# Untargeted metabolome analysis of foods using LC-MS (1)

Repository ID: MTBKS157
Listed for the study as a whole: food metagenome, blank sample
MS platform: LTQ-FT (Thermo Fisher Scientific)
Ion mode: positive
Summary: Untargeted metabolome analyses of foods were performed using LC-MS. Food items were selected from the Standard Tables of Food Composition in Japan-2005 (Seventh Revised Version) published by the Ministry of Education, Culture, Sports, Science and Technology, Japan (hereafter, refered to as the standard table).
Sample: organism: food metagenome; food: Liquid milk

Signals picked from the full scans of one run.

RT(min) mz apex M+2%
46.23 914.314 1.1e5 -
46.23 1375.450 1.1e5 -
46.23 1031.496 9.0e4 -
46.23 424.946 9.0e4 -
46.23 1257.843 8.8e4 -
46.23 869.733 8.7e4 -
46.23 1258.177 8.6e4 -
46.23 954.767 8.4e4 -
46.23 1132.855 8.4e4 -
46.23 952.384 8.2e4 -
46.23 1134.061 7.7e4 -
46.23 460.358 7.2e4 -
46.23 1057.237 6.9e4 -
46.23 946.204 6.7e4 -
46.23 920.689 6.5e4 -
46.23 946.062 5.6e4 -
46.23 891.318 5.5e4 -
46.23 983.880 5.3e4 -
46.23 1415.317 5.0e4 -
46.26 1412.695 3.7e5 -
46.26 1028.234 3.5e5 -
46.26 1028.129 2.9e5 -
46.26 1027.778 2.8e5 -
46.26 1028.324 2.6e5 -
46.26 942.298 2.5e5 -
46.26 1130.457 2.4e5 -
46.26 917.133 2.4e5 -
46.26 1028.415 2.3e5 -
46.26 914.460 2.2e5 -
46.26 1255.949 2.1e5 -
46.26 1131.152 2.1e5 -
46.26 870.119 2.0e5 -
46.26 984.804 1.9e5 -
46.26 870.043 1.7e5 -
46.26 1000.420 1.6e5 -
46.26 1066.453 1.6e5 -
46.26 1066.869 1.5e5 -
46.26 1029.507 1.3e5 -
46.26 1255.839 1.2e5 -
46.26 984.417 1.1e5 -
46.26 1311.012 1.1e5 -
46.26 1100.256 1.1e5 -
46.26 943.968 1.1e5 -
46.26 1029.582 1.0e5 -
46.26 1068.121 1.0e5 -
46.26 1029.780 1.0e5 -
46.26 1125.546 9.4e4 -
46.26 394.593 9.3e4 -
46.26 1132.657 8.9e4 -
46.26 1381.003 8.3e4 -
46.26 1125.731 8.2e4 -
46.26 870.273 8.0e4 -
46.26 1031.329 7.8e4 -
46.26 1125.364 7.6e4 -
46.26 943.883 7.4e4 -
46.26 914.174 7.0e4 -
46.26 1104.820 7.0e4 -
46.26 502.200 6.3e4 -
46.26 1163.221 5.9e4 -
46.26 945.966 5.0e4 -
46.26 1127.092 4.7e4 -
46.26 956.270 4.4e4 -
46.29 1413.562 3.5e5 -
46.29 942.214 3.0e5 -
46.29 1066.620 2.2e5 -
46.29 1100.459 2.1e5 -
46.29 984.575 2.1e5 -
46.29 1000.691 2.0e5 -
46.29 984.652 1.9e5 -
46.29 1027.689 1.9e5 -
46.29 846.507 1.6e5 -
46.29 846.663 1.6e5 -
46.29 1066.535 1.6e5 -
46.29 690.513 1.5e5 -
46.29 1029.600 1.5e5 -
46.29 846.740 1.5e5 -
46.29 1000.511 1.5e5 -
46.29 984.497 1.5e5 -
46.29 1100.559 1.5e5 -
46.29 984.882 1.5e5 -
46.29 1100.358 1.5e5 -
46.29 914.389 1.4e5 -
46.29 1163.312 1.4e5 -
46.29 1029.693 1.4e5 -
46.29 1132.460 1.2e5 -
46.29 1453.579 1.2e5 -
46.29 1125.639 1.2e5 -
46.29 846.585 1.2e5 -
46.29 846.971 1.1e5 -
46.29 1146.916 1.1e5 -
46.29 916.967 1.1e5 -
46.29 914.606 1.1e5 -
46.29 1163.767 1.0e5 -
46.29 1100.155 1.0e5 -
46.29 1027.670 1.0e5 -
46.29 1163.857 9.9e4 -
46.29 853.362 9.6e4 -
46.29 1029.310 9.4e4 -
46.29 1125.456 9.3e4 -
46.29 1375.078 9.0e4 -
46.29 1375.202 8.4e4 -
46.29 1031.236 8.4e4 -
46.29 952.696 7.3e4 -
46.29 1176.678 7.1e4 -
46.29 1258.288 7.1e4 -
46.29 1067.120 6.5e4 -
46.29 460.350 5.8e4 -
46.29 1068.030 4.6e4 -
46.32 1421.824 2.1e5 -
46.32 1000.602 1.8e5 -
46.32 917.469 1.7e5 -
46.32 1029.678 1.7e5 -
46.32 917.385 1.7e5 -
46.32 1132.359 1.7e5 -
46.32 1412.573 1.5e5 -
46.32 1163.678 1.5e5 -
46.32 1000.329 1.3e5 -
46.32 846.818 1.3e5 -
46.32 1066.372 1.2e5 -
46.32 914.819 1.2e5 -
46.32 984.959 1.2e5 -
46.32 1421.604 1.1e5 -
46.32 1422.161 1.0e5 -
46.32 952.465 1.0e5 -
46.32 1133.959 1.0e5 -
46.32 1386.937 9.7e4 -
46.32 1412.447 8.3e4 -
46.32 1068.291 8.1e4 -
46.32 916.883 7.9e4 -
46.32 1375.553 7.6e4 -
46.32 853.498 7.2e4 -
46.32 1100.764 6.9e4 -
46.32 1066.284 6.8e4 -
46.32 394.589 6.4e4 -
46.32 1009.222 6.4e4 -
46.32 424.941 6.3e4 -
46.32 884.501 6.1e4 -
46.32 847.125 5.8e4 -
46.32 1222.738 5.6e4 -
46.32 1031.144 5.4e4 -
46.35 853.564 1.7e5 -
46.35 846.895 1.7e5 -
46.35 613.793 1.5e5 -
46.35 1163.404 1.5e5 -
46.35 1375.333 1.3e5 -
46.35 1163.492 1.2e5 -
46.35 1422.271 1.2e5 -
46.35 863.432 1.2e5 -
46.35 914.246 1.1e5 -
46.35 1031.505 9.5e4 -
46.35 1109.949 9.4e4 -
46.35 1387.058 9.0e4 -
46.35 1279.746 9.0e4 -
46.35 1279.546 8.9e4 -
46.35 985.034 8.6e4 -
46.35 786.399 6.6e4 -
46.35 917.719 6.4e4 -
46.35 1031.920 6.1e4 -
46.35 1421.375 6.1e4 -
46.35 1100.860 5.1e4 -
46.35 986.190 4.6e4 -
46.38 914.676 9.0e4 -
46.38 972.416 8.3e4 -
46.38 1109.846 6.6e4 -
46.38 999.903 6.0e4 -
46.38 984.557 5.6e4 -
46.38 1067.869 5.6e4 -
46.42 1142.605 1.6e5 -
46.42 914.319 1.6e5 -
46.42 1066.788 1.5e5 -
46.42 984.159 1.4e5 -
46.42 983.957 1.3e5 -
46.42 1147.200 1.0e5 -
46.42 1142.891 9.9e4 -
46.42 1163.574 9.8e4 -
46.42 1387.437 7.6e4 -
46.42 853.631 7.5e4 -
46.42 984.361 7.0e4 -
46.42 1134.654 6.8e4 -
46.42 985.956 6.7e4 -
46.42 1047.370 6.2e4 -
46.42 1068.039 5.8e4 -
46.42 972.630 5.6e4 -
46.45 1142.461 3.0e5 -
46.45 983.757 1.4e5 -
46.45 1399.057 1.1e5 -
46.45 1047.291 9.3e4 -
46.45 1398.933 8.5e4 -
46.45 1009.136 8.1e4 -
46.45 1279.641 7.3e4 -
46.45 1279.844 6.9e4 -
46.45 1047.135 6.1e4 -
46.45 999.771 5.7e4 -
46.48 1421.936 1.6e5 -
46.48 983.558 9.9e4 -
46.48 1421.493 8.7e4 -
46.48 1387.186 7.9e4 -
46.48 1386.816 6.9e4 -
46.48 1143.038 6.6e4 -
46.48 1110.049 6.4e4 -
46.48 1422.389 6.2e4 -
46.48 1332.706 4.6e4 -
46.48 1337.726 3.8e4 -
46.52 1029.899 1.6e5 -
46.52 1142.318 1.6e5 -
46.52 941.341 1.5e5 -
46.52 1142.749 1.3e5 -
46.52 690.540 1.2e5 -
46.52 772.674 1.2e5 -
46.52 1030.234 1.1e5 -
46.52 1370.704 9.2e4 -
46.52 1398.808 9.0e4 -
46.52 1146.773 9.0e4 -
46.52 1142.174 8.9e4 -
46.52 999.655 6.5e4 -
46.52 972.488 6.4e4 -
46.52 1371.037 6.0e4 -
46.52 999.529 5.2e4 -
46.52 1175.172 4.6e4 -
46.52 1371.193 4.5e4 -
46.55 1236.079 3.8e5 -
46.55 1006.776 3.5e5 -
46.55 1006.174 2.9e5 -
46.55 1236.281 2.8e5 -
46.55 883.056 2.2e5 -
46.55 1006.977 2.1e5 -
46.55 1235.278 2.1e5 -
46.55 940.740 1.8e5 -
46.55 941.140 1.7e5 -
46.55 772.799 1.6e5 -
46.55 1029.732 1.3e5 -
46.55 1005.973 1.0e5 -
46.55 1370.538 9.8e4 -
46.55 772.424 8.9e4 -
46.55 1008.654 7.2e4 -
46.55 1028.279 7.0e4 -
46.55 1235.076 6.8e4 -
46.55 1058.549 6.2e4 -
46.55 1017.768 6.1e4 -
46.55 966.555 6.0e4 -
46.55 883.485 5.9e4 -
46.55 773.176 5.6e4 -
46.55 1136.420 5.5e4 -
46.55 1257.469 4.3e4 -
46.58 1006.575 4.0e5 -
46.58 940.940 2.5e5 -
46.58 1023.780 2.3e5 -
46.58 1094.459 2.2e5 -
46.58 882.914 2.1e5 -
46.58 1093.740 2.0e5 -
46.58 1023.982 2.0e5 -
46.58 883.200 1.9e5 -
46.58 940.539 1.6e5 -
46.58 1024.381 1.4e5 -
46.58 882.628 1.3e5 -
46.58 772.549 1.2e5 -
46.58 1370.366 9.9e4 -
46.58 1081.732 9.3e4 -
46.58 1275.860 8.8e4 -
46.58 1276.701 8.0e4 -
46.58 686.932 7.8e4 -
46.58 1370.866 7.7e4 -
46.58 957.146 7.0e4 -
46.58 1081.452 6.2e4 -
46.58 851.020 5.5e4 -
46.58 687.156 5.3e4 -
46.61 1094.169 3.3e5 -
46.61 1094.028 3.0e5 -
46.61 1094.313 2.9e5 -
46.61 1093.883 2.8e5 -
46.61 1276.363 1.9e5 -
46.61 1276.029 1.8e5 -
46.61 882.771 1.8e5 -
46.61 772.925 1.7e5 -
46.61 1024.181 1.6e5 -
46.61 1094.597 1.4e5 -
46.61 1081.878 1.1e5 -
46.61 1093.597 1.0e5 -
46.61 851.131 9.5e4 -
46.61 851.244 4.7e4 -
46.61 1024.581 4.6e4 -
46.64 1146.627 8.1e4 -
46.64 957.401 4.5e4 -
46.68 1150.256 1.0e5 -
46.68 1205.455 1.0e5 -
46.68 1437.575 9.5e4 -
46.71 1205.954 1.7e5 -
46.71 1033.964 1.6e5 -
46.71 1437.952 1.1e5 -
46.74 1118.347 2.7e5 -
46.74 1119.650 1.9e5 -
46.74 1205.622 1.8e5 -
46.74 1119.947 1.6e5 -
46.74 1121.149 1.4e5 -
46.74 1033.389 1.3e5 -
46.74 1243.720 1.3e5 -
46.74 1019.410 1.3e5 -
46.74 860.343 1.2e5 -
46.74 1034.107 1.1e5 -
46.74 1015.859 9.6e4 -
46.74 1403.670 8.7e4 -
46.74 1121.448 7.9e4 -
46.74 1403.924 7.9e4 -
46.74 1437.316 7.8e4 -
46.77 1016.044 3.8e5 -
46.77 1241.829 3.7e5 -
46.77 931.790 3.3e5 -
46.77 1241.716 3.3e5 -
46.77 890.602 3.2e5 -
46.77 1119.449 2.8e5 -
46.77 1017.864 2.8e5 -
46.77 931.539 2.7e5 -
46.77 931.957 2.6e5 -
46.77 1119.748 2.5e5 -
46.77 1015.950 2.3e5 -
46.77 1243.943 2.2e5 -
46.77 1033.533 2.2e5 -
46.77 932.039 2.1e5 -
46.77 1118.448 2.0e5 -
46.77 1033.676 1.6e5 -
46.77 1018.225 1.5e5 -
46.77 1117.447 1.5e5 -
46.77 860.112 1.4e5 -
46.77 931.455 1.2e5 -
46.77 1121.349 1.2e5 -
46.77 1018.313 1.0e5 -
46.77 1243.493 9.5e4 -
46.77 1206.294 9.0e4 -
46.77 1244.276 8.5e4 -
46.77 859.960 6.6e4 -
46.80 1046.396 4.0e5 -
46.80 1001.803 3.9e5 -
46.80 1016.771 3.9e5 -
46.80 1017.955 3.3e5 -
46.80 890.492 3.2e5 -
46.80 1396.560 3.1e5 -
46.80 1117.546 2.9e5 102
46.80 890.381 2.6e5 -
46.80 1018.046 2.6e5 -
46.80 1241.605 2.2e5 -
46.80 1119.847 2.2e5 -
46.80 860.268 2.2e5 -
46.80 1018.137 1.9e5 -
46.80 1244.054 1.4e5 -
46.80 1019.593 1.2e5 -
46.80 1437.699 1.0e5 -
46.80 1004.056 8.8e4 -
46.80 1003.928 8.3e4 -
46.83 1144.200 3.9e5 -
46.83 931.623 3.7e5 -
46.83 1046.999 3.1e5 -
46.83 1001.428 2.9e5 -
46.83 1046.196 2.7e5 -
46.83 1016.860 2.4e5 -
46.83 1002.178 2.3e5 -
46.83 1002.306 1.5e5 -
46.83 1399.187 1.1e5 -
46.83 1003.805 9.7e4 -
46.86 1335.405 3.2e5 -
46.86 1045.992 1.4e5 -
46.86 424.939 1.3e5 -
46.86 1144.708 8.7e4 -
46.86 460.351 8.6e4 -
46.86 561.632 7.5e4 -
46.89 1335.071 3.1e5 -
46.89 1335.739 3.0e5 -
46.89 394.587 1.3e5 -
46.93 906.492 3.7e5 -
46.93 1084.100 3.6e5 -
46.93 1057.824 3.6e5 -
46.93 1409.433 3.4e5 -
46.93 1066.813 3.3e5 -
46.93 1153.441 3.3e5 -
46.93 846.126 3.2e5 -
46.93 690.502 2.9e5 -
46.93 1268.687 2.8e5 -
46.93 1268.889 2.7e5 -
46.93 1153.349 2.7e5 -
46.93 1122.739 2.4e5 -
46.93 906.849 2.2e5 -
46.93 1029.997 2.0e5 -
46.93 1409.323 1.9e5 -
46.96 1057.323 3.9e5 -
46.96 976.529 3.8e5 -
46.96 1057.404 3.7e5 -
46.96 906.779 3.5e5 -
46.96 1123.025 3.4e5 -
46.96 976.448 3.4e5 -
46.96 1057.740 3.3e5 -
46.96 1084.157 3.3e5 -
46.96 1153.807 2.7e5 -
46.96 1268.792 2.7e5 -
46.96 1123.169 2.5e5 -
46.96 1086.733 2.1e5 -
46.99 915.730 3.9e5 -
46.99 1190.245 3.4e5 -
46.99 1322.275 3.2e5 -
46.99 1190.142 3.2e5 -
46.99 915.960 3.0e5 -
46.99 976.061 3.0e5 -
